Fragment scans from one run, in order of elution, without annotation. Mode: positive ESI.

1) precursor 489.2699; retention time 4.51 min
peak_list = [
    (140.066,100),
    (163.110,59),
    (165.117,71),
    (191.070,52),
    (201.166,58),
    (203.159,54),
    (227.125,57),
    (240.004,57),
    (245.138,57),
    (249.147,68),
    (263.145,54),
    (325.152,46),
    (368.102,51),
    (376.209,56),
    (384.373,48),
    (389.217,44),
    (453.234,45),
    (462.158,47),
    (467.111,53),
    (470.318,52),
    (471.264,68),
    (487.263,49)
]

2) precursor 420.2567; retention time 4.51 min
peak_list = [
    (141.091,94),
    (165.120,77),
    (182.055,100),
    (215.122,70),
    (219.139,85),
    (220.117,73),
    (227.127,70),
    (229.145,78),
    (247.152,73),
    (249.150,79),
    (250.121,74),
    (259.149,73),
    (277.228,77),
    (285.074,71),
    (289.072,79),
    (293.132,86),
    (304.135,93),
    (323.677,71),
    (374.206,88),
    (377.250,73),
    (385.227,90),
    (418.260,82)
]

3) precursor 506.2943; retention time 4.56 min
peak_list = [
    (102.067,53),
    (109.120,47),
    (127.106,47),
    (131.088,46),
    (152.047,53),
    (153.088,41),
    (182.128,50),
    (193.153,41),
    (209.110,81),
    (212.130,73),
    (227.127,100),
    (228.129,56),
    (254.139,53),
    (283.156,46),
    (303.827,43),
    (450.259,42),
    (453.227,43),
    (457.159,51),
    (471.264,64),
    (472.254,41),
    (487.260,55),
    (491.284,47)
]

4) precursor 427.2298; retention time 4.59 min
peak_list = [
    (107.082,46),
    (129.059,59),
    (139.110,50),
    (163.146,53),
    (173.131,50),
    (182.093,45),
    (191.111,45),
    (216.130,54),
    (238.083,44),
    (241.121,46),
    (249.154,57),
    (261.886,49),
    (265.148,49),
    (289.055,57),
    (307.235,51),
    (317.087,45),
    (375.243,44),
    (393.222,49),
    (395.292,58),
    (420.259,44),
    (425.249,50),
    (427.227,100)
]

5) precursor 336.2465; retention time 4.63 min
peak_list = [
    (110.029,25),
    (127.108,30),
    (131.081,24),
    (138.132,23),
    (151.066,17),
    (207.094,17),
    (221.077,21),
    (232.197,22),
    (263.158,19),
    (265.103,20),
    (275.153,21),
    (277.181,20),
    (281.177,20),
    (289.207,17),
    (292.217,18),
    (300.127,18),
    (300.206,19),
    (317.176,21),
    (317.204,21),
    (330.801,22),
    (334.197,35),
    (336.251,100)
]

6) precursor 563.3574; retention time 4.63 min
peak_list = [
    (93.066,56),
    (101.081,56),
    (137.063,62),
    (163.110,68),
    (174.121,60),
    (177.064,60),
    (183.084,53),
    (185.132,57),
    (189.110,54),
    (205.119,71),
    (225.148,70),
    (290.212,66),
    (346.198,65),
    (349.074,78),
    (361.189,53),
    (483.109,58),
    (491.261,58),
    (508.311,67),
    (543.338,60),
    (553.779,65),
    (561.274,100),
    (563.358,81)
]

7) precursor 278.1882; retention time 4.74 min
peak_list = [
    (80.948,64),
    (91.054,73),
    (97.098,97),
    (105.067,94),
    (131.050,72),
    (135.116,87),
    (149.023,78),
    (155.109,67),
    (178.076,79),
    (185.132,100),
    (189.074,88),
    (191.085,73),
    (192.096,66),
    (204.789,95),
    (220.879,73),
    (229.060,95),
    (233.155,70),
    (234.131,69),
    (239.866,75),
    (243.113,76),
    (248.846,69),
    (278.185,94)
]

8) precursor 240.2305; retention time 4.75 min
peak_list = [
    (81.068,12),
    (85.102,19),
    (89.060,19),
    (131.054,11),
    (149.127,12),
    (163.076,23),
    (164.082,14),
    (168.917,15),
    (170.076,14),
    (174.124,12),
    (183.138,18),
    (183.170,13),
    (204.175,14),
    (205.156,11),
    (223.166,13),
    (240.232,100)
]

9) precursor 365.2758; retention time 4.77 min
peak_list = [
    (126.050,41),
    (133.101,35),
    (137.094,39),
    (141.089,26),
    (165.094,26),
    (184.073,38),
    (219.083,30),
    (240.229,28),
    (251.065,27),
    (262.211,36),
    (270.203,28),
    (277.102,26),
    (278.125,28),
    (305.211,29),
    (307.271,37),
    (328.221,30),
    (331.191,26),
    (335.150,33),
    (349.293,29),
    (350.141,31),
    (363.247,34),
    (365.279,100)
]

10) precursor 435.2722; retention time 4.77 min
peak_list = [
    (76.080,33),
    (109.097,25),
    (121.038,30),
    (139.054,36),
    (169.856,26),
    (171.102,27),
    (181.118,27),
    (195.110,27),
    (219.136,32),
    (229.146,48),
    (231.208,28),
    (245.148,25),
    (251.197,28),
    (255.135,26),
    (259.171,26),
    (283.201,28),
    (291.063,29),
    (399.236,47),
    (417.257,27),
    (425.163,30),
    (433.255,25),
    (435.271,100)
]

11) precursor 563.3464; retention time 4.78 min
peak_list = [
    (120.991,81),
    (161.040,71),
    (167.074,79),
    (173.092,59),
    (175.146,60),
    (188.125,63),
    (211.130,62),
    (214.142,80),
    (239.177,66),
    (279.187,70),
    (329.154,67),
    (353.145,63),
    (365.269,60),
    (379.249,77),
    (391.224,78),
    (445.314,72),
    (482.048,84),
    (500.264,78),
    (508.327,63),
    (545.298,65),
    (560.381,67),
    (561.336,100)
]

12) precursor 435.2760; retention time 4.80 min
peak_list = [
    (85.101,35),
    (91.054,36),
    (97.096,34),
    (97.978,36),
    (125.095,33),
    (151.036,39),
    (161.128,34),
    (163.148,37),
    (171.102,37),
    (201.160,32),
    (227.129,44),
    (229.147,51),
    (243.150,34),
    (253.104,34),
    (284.205,32),
    (359.694,32),
    (392.176,42),
    (399.240,34),
    (417.280,34),
    (418.256,36),
    (419.277,40),
    (435.276,100)
]

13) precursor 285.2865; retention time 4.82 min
peak_list = [
    (89.060,18),
    (97.067,22),
    (109.062,21),
    (135.042,21),
    (141.122,24),
    (147.114,19),
    (179.088,20),
    (188.130,22),
    (203.145,22),
    (215.164,32),
    (221.083,18),
    (231.186,21),
    (239.124,21),
    (239.164,13),
    (240.161,21),
    (240.231,100),
    (241.237,17),
    (243.904,21),
    (249.191,21),
    (251.160,29),
    (278.069,2),
    (285.285,71)
]

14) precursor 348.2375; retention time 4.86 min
peak_list = [
    (101.098,19),
    (125.094,38),
    (139.077,27),
    (143.105,22),
    (149.062,48),
    (151.095,35),
    (152.150,24),
    (170.089,20),
    (171.099,21),
    (173.081,24),
    (173.115,32),
    (189.111,47),
    (190.112,21),
    (249.094,25),
    (251.182,24),
    (313.203,100),
    (313.251,31),
    (314.205,45),
    (322.169,28),
    (331.210,37),
    (333.170,32),
    (338.895,29)
]

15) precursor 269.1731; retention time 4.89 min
peak_list = [
    (99.079,50),
    (125.135,32),
    (143.110,43),
    (149.064,22),
    (180.987,4),
    (186.929,34),
    (193.089,37),
    (193.153,34),
    (209.121,30),
    (211.130,37),
    (219.175,44),
    (220.008,40),
    (223.130,100),
    (224.144,29),
    (235.206,41),
    (251.967,53),
    (252.204,21),
    (255.031,15),
    (267.185,7)
]

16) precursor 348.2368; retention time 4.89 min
peak_list = [
    (84.079,66),
    (95.085,47),
    (111.083,46),
    (113.063,38),
    (149.129,40),
    (155.109,49),
    (161.083,51),
    (189.110,100),
    (213.101,38),
    (219.101,31),
    (221.938,40),
    (231.105,36),
    (242.156,36),
    (251.201,32),
    (275.199,31),
    (276.064,30),
    (277.211,40),
    (279.230,34),
    (311.070,31),
    (313.195,56),
    (313.244,40),
    (314.195,45)
]

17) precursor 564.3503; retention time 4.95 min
peak_list = [
    (163.113,67),
    (179.154,67),
    (180.135,66),
    (187.035,55),
    (201.999,58),
    (259.203,66),
    (263.242,63),
    (280.260,56),
    (307.218,56),
    (319.115,59),
    (323.180,100),
    (342.910,77),
    (353.183,56),
    (360.200,66),
    (370.195,54),
    (371.144,56),
    (394.253,66),
    (404.667,63),
    (513.332,56),
    (549.279,66),
    (561.331,66),
    (562.338,69)
]

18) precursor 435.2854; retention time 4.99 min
peak_list = [
    (97.102,12),
    (107.084,14),
    (119.096,14),
    (123.036,12),
    (139.057,19),
    (145.105,13),
    (155.101,12),
    (175.143,12),
    (248.132,12),
    (261.133,12),
    (263.087,15),
    (272.905,14),
    (284.115,12),
    (314.173,15),
    (373.184,12),
    (401.227,13),
    (410.200,14),
    (415.259,12),
    (417.278,16),
    (427.219,19),
    (433.257,22),
    (435.286,100)
]

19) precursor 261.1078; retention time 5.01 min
peak_list = [
    (93.070,62),
    (95.058,78),
    (110.104,50),
    (137.096,67),
    (139.077,82),
    (153.088,58),
    (158.092,87),
    (170.076,97),
    (173.042,8),
    (192.110,100),
    (199.124,68),
    (200.240,56),
    (208.142,72),
    (229.096,60),
    (229.157,58),
    (242.992,69),
    (249.094,64)
]

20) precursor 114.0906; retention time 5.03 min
peak_list = [
    (87.811,18),
    (114.092,100)
]

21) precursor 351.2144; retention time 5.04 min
peak_list = [
    (85.065,90),
    (131.079,52),
    (170.125,42),
    (180.108,68),
    (189.115,53),
    (201.160,64),
    (202.129,48),
    (209.127,60),
    (249.147,67),
    (250.143,64),
    (253.151,67),
    (259.088,68),
    (278.208,53),
    (280.224,49),
    (282.906,56),
    (289.139,54),
    (289.224,100),
    (300.206,49),
    (317.207,56),
    (317.289,52),
    (332.219,60),
    (351.210,70)
]

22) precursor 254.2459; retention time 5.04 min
peak_list = [
    (113.131,24),
    (134.011,5),
    (135.041,21),
    (138.101,23),
    (161.131,29),
    (163.083,28),
    (163.146,24),
    (167.105,17),
    (169.105,36),
    (208.162,24),
    (223.118,33),
    (224.233,20),
    (226.223,6),
    (227.127,20),
    (228.128,21),
    (235.131,16),
    (235.178,22),
    (236.216,7),
    (236.242,31),
    (237.188,12),
    (239.129,67),
    (254.249,100)
]

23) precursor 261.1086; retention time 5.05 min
peak_list = [
    (111.116,37),
    (127.073,43),
    (133.097,58),
    (135.079,44),
    (139.033,31),
    (161.088,36),
    (174.993,38),
    (201.025,28),
    (207.137,47),
    (218.093,49),
    (225.154,35),
    (233.034,38),
    (255.082,31),
    (261.110,100)
]

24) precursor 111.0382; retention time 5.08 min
peak_list = [
    (77.996,74),
    (88.022,71),
    (96.006,99),
    (97.028,100),
    (98.855,26)
]

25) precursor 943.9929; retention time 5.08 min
peak_list = [
    (82.944,35),
    (159.026,43),
    (217.040,36),
    (248.085,38),
    (252.166,37),
    (255.247,53),
    (265.178,36),
    (314.858,36),
    (393.331,39),
    (417.184,39),
    (442.261,37),
    (499.243,36),
    (533.300,43),
    (558.073,41),
    (576.320,36),
    (604.258,39),
    (669.862,52),
    (740.424,39),
    (740.748,50),
    (793.791,41),
    (866.328,44),
    (943.994,100)
]

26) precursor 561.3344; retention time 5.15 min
peak_list = [
    (87.081,74),
    (189.114,57),
    (190.913,65),
    (200.870,73),
    (231.114,62),
    (259.133,62),
    (265.142,58),
    (270.085,58),
    (278.185,62),
    (284.155,64),
    (293.149,57),
    (309.015,54),
    (346.250,67),
    (362.865,55),
    (371.248,76),
    (377.216,56),
    (444.446,67),
    (445.314,75),
    (503.324,64),
    (510.342,58),
    (558.355,57),
    (559.316,100)
]

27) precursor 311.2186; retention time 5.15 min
peak_list = [
    (105.067,12),
    (107.964,37),
    (116.883,29),
    (126.958,29),
    (145.098,58),
    (147.117,42),
    (167.108,37),
    (237.106,41),
    (241.099,34),
    (251.163,42),
    (255.123,37),
    (256.255,46),
    (274.237,56),
    (275.203,100),
    (291.199,62),
    (293.212,93),
    (294.171,32),
    (294.213,42),
    (295.185,28),
    (309.190,24)
]

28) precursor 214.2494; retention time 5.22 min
peak_list = [
    (139.108,100),
    (157.034,95)
]

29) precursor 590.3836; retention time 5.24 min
peak_list = [
    (165.079,65),
    (166.077,52),
    (171.097,57),
    (189.106,53),
    (227.140,88),
    (228.135,58),
    (245.138,91),
    (303.131,73),
    (352.280,56),
    (359.254,68),
    (381.223,57),
    (399.242,100),
    (400.253,53),
    (400.993,55),
    (419.298,51),
    (432.078,55),
    (453.244,61),
    (509.237,63),
    (517.204,70),
    (535.322,56),
    (587.332,70),
    (588.361,55)
]

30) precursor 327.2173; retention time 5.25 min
peak_list = [
    (95.082,28),
    (98.070,35),
    (102.056,25),
    (109.062,27),
    (111.081,35),
    (162.053,25),
    (207.140,24),
    (209.162,23),
    (240.094,23),
    (243.197,29),
    (250.234,28),
    (261.185,28),
    (264.270,44),
    (264.301,23),
    (265.252,22),
    (276.264,27),
    (293.214,25),
    (294.281,100),
    (308.254,29),
    (309.204,27),
    (309.256,25),
    (312.281,22)
]

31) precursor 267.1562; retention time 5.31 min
peak_list = [
    (93.895,6),
    (105.929,50),
    (107.084,45),
    (108.093,100),
    (162.852,6),
    (166.964,30),
    (173.940,6),
    (202.828,51),
    (205.156,36),
    (207.171,42),
    (209.119,62),
    (224.281,48),
    (238.249,28),
    (249.185,38),
    (250.291,43),
    (251.163,55),
    (253.032,14),
    (263.013,6),
    (267.159,56)
]

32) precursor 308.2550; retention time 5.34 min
peak_list = [
    (99.079,41),
    (114.093,26),
    (152.111,39),
    (161.058,39),
    (163.154,35),
    (170.957,42),
    (194.124,45),
    (218.863,37),
    (219.873,28),
    (220.882,50),
    (238.078,47),
    (248.142,33),
    (266.978,44),
    (278.026,26),
    (279.759,24),
    (291.192,56),
    (291.239,36),
    (292.189,46),
    (292.235,38),
    (295.165,47),
    (306.296,29),
    (308.259,100)
]

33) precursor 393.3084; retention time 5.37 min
peak_list = [
    (126.075,52),
    (147.112,47),
    (156.089,61),
    (165.125,47),
    (183.138,53),
    (183.833,67),
    (187.136,46),
    (201.152,60),
    (227.164,45),
    (268.261,57),
    (280.158,47),
    (290.240,79),
    (293.211,57),
    (328.149,49),
    (357.222,52),
    (359.220,47),
    (374.195,46),
    (375.308,58),
    (377.158,47),
    (385.138,48),
    (391.213,54),
    (393.304,100)
]

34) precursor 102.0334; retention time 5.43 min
peak_list = [
    (79.016,84),
    (84.893,63),
    (85.063,51),
    (88.024,100),
    (97.028,75),
    (100.071,15)
]

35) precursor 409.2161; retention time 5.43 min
peak_list = [
    (97.067,33),
    (109.112,29),
    (141.070,29),
    (159.119,27),
    (165.138,29),
    (227.124,33),
    (285.108,30),
    (287.118,30),
    (292.024,32),
    (305.207,30),
    (331.217,33),
    (333.195,33),
    (338.884,38),
    (341.219,27),
    (354.155,32),
    (369.183,38),
    (374.226,27),
    (375.215,32),
    (391.155,40),
    (394.289,45),
    (407.263,34),
    (409.216,100)
]

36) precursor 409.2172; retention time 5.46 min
peak_list = [
    (98.070,37),
    (116.068,29),
    (125.098,43),
    (147.080,34),
    (161.091,28),
    (175.938,30),
    (177.127,32),
    (187.149,36),
    (195.067,34),
    (221.808,32),
    (243.054,35),
    (299.253,32),
    (323.276,30),
    (363.179,37),
    (373.292,39),
    (374.237,32),
    (375.261,35),
    (375.299,34),
    (385.173,29),
    (387.208,39),
    (393.228,35),
    (409.220,100)
]

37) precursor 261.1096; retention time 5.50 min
peak_list = [
    (102.983,4),
    (133.101,27),
    (153.096,35),
    (189.159,37),
    (197.182,15),
    (202.157,28),
    (207.128,18),
    (209.153,35),
    (225.228,22),
    (227.169,27),
    (243.198,56),
    (261.112,100)
]

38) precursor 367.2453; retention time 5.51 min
peak_list = [
    (99.079,81),
    (107.049,80),
    (139.110,59),
    (179.104,52),
    (181.118,68),
    (199.099,72),
    (228.147,71),
    (243.119,91),
    (249.110,100),
    (253.189,70),
    (269.106,90),
    (275.258,48),
    (282.950,43),
    (293.152,57),
    (315.161,81),
    (331.188,67),
    (331.220,48),
    (347.201,91),
    (349.208,93),
    (356.159,72),
    (365.186,45),
    (365.230,61)
]

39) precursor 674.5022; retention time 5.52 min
peak_list = [
    (147.114,26),
    (154.093,34),
    (189.126,27),
    (193.100,32),
    (213.171,35),
    (233.164,31),
    (276.163,27),
    (338.121,33),
    (345.318,44),
    (365.137,26),
    (380.257,29),
    (387.208,30),
    (415.322,26),
    (447.262,28),
    (461.261,27),
    (511.379,27),
    (641.298,29),
    (641.378,29),
    (657.432,41),
    (657.488,43),
    (658.444,33),
    (674.506,100)
]

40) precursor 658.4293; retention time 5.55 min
peak_list = [
    (147.121,18),
    (157.086,16),
    (159.114,15),
    (181.089,17),
    (183.076,21),
    (205.122,15),
    (278.289,16),
    (279.118,18),
    (279.310,15),
    (306.274,20),
    (308.295,42),
    (315.235,22),
    (326.305,17),
    (337.107,36),
    (344.313,100),
    (345.323,41),
    (346.325,24),
    (347.168,16),
    (407.066,16),
    (503.783,16),
    (619.336,16),
    (642.356,27)
]

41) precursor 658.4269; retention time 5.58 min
peak_list = [
    (183.135,18),
    (257.258,21),
    (279.197,18),
    (279.290,26),
    (291.270,19),
    (295.191,18),
    (307.284,20),
    (308.293,93),
    (309.310,21),
    (337.103,32),
    (337.166,16),
    (338.104,23),
    (339.103,25),
    (344.317,100),
    (345.314,16),
    (347.005,16),
    (395.182,16),
    (425.319,25),
    (501.101,17),
    (505.069,18),
    (643.455,16),
    (656.304,18)
]

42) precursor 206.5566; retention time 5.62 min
peak_list = [
    (99.043,14),
    (105.033,100),
    (120.974,14),
    (123.950,10),
    (160.990,14),
    (179.001,26),
    (180.012,4),
    (191.089,18),
    (195.050,35),
    (197.013,14),
    (197.043,21),
    (204.053,19)
]

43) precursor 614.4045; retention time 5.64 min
peak_list = [
    (115.074,7),
    (123.091,6),
    (155.072,5),
    (167.111,5),
    (211.136,5),
    (226.256,6),
    (252.200,6),
    (252.264,12),
    (264.271,8),
    (265.178,6),
    (282.278,100),
    (283.218,5),
    (283.280,19),
    (300.288,64),
    (300.356,8),
    (301.294,14),
    (337.279,6),
    (343.109,7),
    (415.139,7),
    (471.237,5),
    (586.703,6),
    (596.341,5)
]

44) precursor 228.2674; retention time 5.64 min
peak_list = [
    (105.031,15),
    (109.103,10),
    (114.093,13),
    (127.106,8),
    (148.126,13),
    (149.946,1),
    (152.904,12),
    (191.182,12),
    (192.179,6),
    (209.146,9),
    (209.869,8),
    (228.270,100)
]

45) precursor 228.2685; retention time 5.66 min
peak_list = [
    (83.085,11),
    (125.095,13),
    (131.043,16),
    (137.096,3),
    (149.134,9),
    (211.090,12),
    (215.018,8),
    (228.267,100)
]

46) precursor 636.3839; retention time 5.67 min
peak_list = [
    (147.066,29),
    (147.102,33),
    (173.118,26),
    (226.140,31),
    (231.120,39),
    (252.122,32),
    (275.173,25),
    (282.142,39),
    (311.060,25),
    (317.204,33),
    (319.179,28),
    (319.227,48),
    (321.135,24),
    (323.216,26),
    (325.207,29),
    (329.201,26),
    (337.106,100),
    (397.156,25),
    (541.323,26),
    (599.328,25),
    (614.387,27),
    (617.401,27)
]

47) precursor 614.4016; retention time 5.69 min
peak_list = [
    (76.922,41),
    (165.092,59),
    (193.156,43),
    (201.110,44),
    (228.261,44),
    (229.121,47),
    (245.178,42),
    (282.275,77),
    (284.189,45),
    (300.292,100),
    (311.186,55),
    (319.169,51),
    (319.229,45),
    (320.246,54),
    (337.098,68),
    (337.274,60),
    (343.127,41),
    (357.214,52),
    (415.229,54),
    (433.318,50),
    (498.763,53),
    (558.933,45)
]

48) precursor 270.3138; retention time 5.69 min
peak_list = [
    (95.081,30),
    (105.070,46),
    (109.101,45),
    (141.089,39),
    (149.059,30),
    (153.123,18),
    (155.107,37),
    (169.090,42),
    (214.908,33),
    (221.139,25),
    (237.118,36),
    (252.264,34),
    (253.161,47),
    (270.312,100)
]

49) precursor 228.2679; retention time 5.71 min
peak_list = [
    (80.943,7),
    (95.083,20),
    (127.075,19),
    (128.953,16),
    (149.057,23),
    (151.110,18),
    (228.268,100)
]

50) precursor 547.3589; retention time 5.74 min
peak_list = [
    (97.104,71),
    (118.083,44),
    (163.072,47),
    (177.127,53),
    (215.176,51),
    (257.159,50),
    (288.913,43),
    (290.091,45),
    (321.241,54),
    (333.210,47),
    (338.302,53),
    (361.145,53),
    (364.211,64),
    (413.238,44),
    (451.325,52),
    (455.328,58),
    (456.415,42),
    (485.353,42),
    (505.271,43),
    (514.319,53),
    (527.000,44),
    (547.365,100)
]

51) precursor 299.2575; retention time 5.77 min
peak_list = [
    (95.081,30),
    (99.081,36),
    (110.069,32),
    (110.100,20),
    (123.115,30),
    (125.144,35),
    (193.158,49),
    (199.147,43),
    (239.094,29),
    (239.226,29),
    (245.222,40),
    (254.209,25),
    (263.232,33),
    (264.259,26),
    (265.259,26),
    (280.235,21),
    (282.222,34),
    (282.285,100),
    (283.186,27),
    (283.278,28),
    (284.333,22),
    (297.255,45)
]

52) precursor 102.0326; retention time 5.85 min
peak_list = [
    (79.018,61),
    (88.021,100),
    (97.028,27),
    (97.051,39)
]

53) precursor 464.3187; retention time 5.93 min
peak_list = [
    (107.086,53),
    (123.115,71),
    (126.102,95),
    (137.103,100),
    (139.077,52),
    (157.121,68),
    (171.102,71),
    (187.111,78),
    (190.117,81),
    (250.184,78),
    (264.162,86),
    (272.160,55),
    (274.908,73),
    (293.210,82),
    (337.100,66),
    (371.247,57),
    (373.111,66),
    (433.306,64),
    (440.152,71),
    (444.140,55),
    (462.272,69),
    (462.317,70)
]

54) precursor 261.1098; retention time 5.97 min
peak_list = [
    (167.147,72),
    (189.198,9),
    (227.163,83),
    (231.087,19),
    (245.138,42),
    (261.112,100)
]

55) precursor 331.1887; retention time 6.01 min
peak_list = [
    (106.046,28),
    (107.084,26),
    (123.115,34),
    (149.059,100),
    (151.095,25),
    (156.111,32),
    (159.008,19),
    (211.141,29),
    (233.222,35),
    (241.154,23),
    (253.205,29),
    (271.023,16),
    (271.220,28),
    (297.162,26),
    (312.133,38),
    (312.333,21),
    (312.934,24),
    (313.186,23),
    (316.280,24),
    (329.086,30),
    (329.226,25),
    (331.192,90)
]

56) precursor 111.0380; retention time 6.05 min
peak_list = [
    (90.435,31),
    (90.528,47),
    (91.060,23),
    (97.026,82),
    (98.510,100),
    (99.505,20),
    (99.530,48),
    (99.654,10)
]

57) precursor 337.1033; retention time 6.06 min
peak_list = [
    (122.103,26),
    (123.045,25),
    (139.108,24),
    (142.937,31),
    (147.117,27),
    (190.093,21),
    (194.063,19),
    (219.139,23),
    (228.183,37),
    (229.157,32),
    (271.210,25),
    (273.234,35),
    (283.201,21),
    (291.229,24),
    (293.197,26),
    (293.275,21),
    (302.216,24),
    (317.201,21),
    (320.278,24),
    (321.203,24),
    (325.106,23),
    (337.103,100)
]

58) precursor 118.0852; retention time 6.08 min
peak_list = [
    (108.542,16),
    (118.085,100)
]

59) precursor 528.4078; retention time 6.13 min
peak_list = [
    (121.988,26),
    (161.134,22),
    (163.077,22),
    (171.128,23),
    (177.109,22),
    (189.165,20),
    (195.139,25),
    (215.132,25),
    (219.104,25),
    (229.919,22),
    (260.915,22),
    (273.037,26),
    (309.197,20),
    (320.868,27),
    (342.925,22),
    (377.231,22),
    (454.311,22),
    (483.341,22),
    (511.383,54),
    (512.394,26),
    (513.364,23),
    (528.405,100)
]

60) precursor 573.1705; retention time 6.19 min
peak_list = [
    (149.093,14),
    (165.094,17),
    (197.088,16),
    (209.127,14),
    (214.113,14),
    (241.198,13),
    (263.239,16),
    (274.040,18),
    (277.222,14),
    (290.209,14),
    (319.219,14),
    (326.243,14),
    (351.325,14),
    (365.131,23),
    (383.240,14),
    (405.328,20),
    (414.326,14),
    (430.711,17),
    (486.177,16),
    (558.308,20),
    (571.298,19),
    (573.171,100)
]

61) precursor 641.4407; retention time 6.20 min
peak_list = [
    (95.089,56),
    (137.137,100),
    (149.057,69),
    (156.091,53),
    (163.149,65),
    (175.151,62),
    (185.110,65),
    (229.151,55),
    (251.091,50),
    (295.175,51),
    (312.270,62),
    (319.144,51),
    (324.225,55),
    (343.153,59),
    (372.160,56),
    (419.168,51),
    (436.332,79),
    (538.279,52),
    (605.423,51),
    (606.410,54),
    (616.063,77),
    (623.431,71)
]

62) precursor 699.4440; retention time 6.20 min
peak_list = [
    (199.161,32),
    (229.157,35),
    (245.132,37),
    (311.193,31),
    (331.083,34),
    (356.276,35),
    (365.213,42),
    (366.144,31),
    (379.157,31),
    (397.216,37),
    (428.215,33),
    (435.253,34),
    (471.263,34),
    (511.348,30),
    (517.014,32),
    (526.240,34),
    (533.259,34),
    (568.785,33),
    (678.197,45),
    (681.400,30),
    (697.448,60),
    (699.445,100)
]

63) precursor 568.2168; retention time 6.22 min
peak_list = [
    (140.068,14),
    (148.841,12),
    (149.059,100),
    (150.066,12),
    (155.109,11),
    (193.083,33),
    (225.100,11),
    (245.097,11),
    (260.129,13),
    (279.158,11),
    (321.260,13),
    (341.102,43),
    (342.101,11),
    (367.153,11),
    (385.134,11),
    (417.744,11),
    (424.332,11),
    (478.297,13),
    (516.788,11),
    (551.420,11),
    (565.340,12),
    (566.436,13)
]

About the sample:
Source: Homo sapiens
MS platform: maXis
This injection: clinical group: healthy; method: C18 positive ESI, maXis Q-TOF; time: week 8; material: skin swab, Foot; treatment: personal products resumed
Project: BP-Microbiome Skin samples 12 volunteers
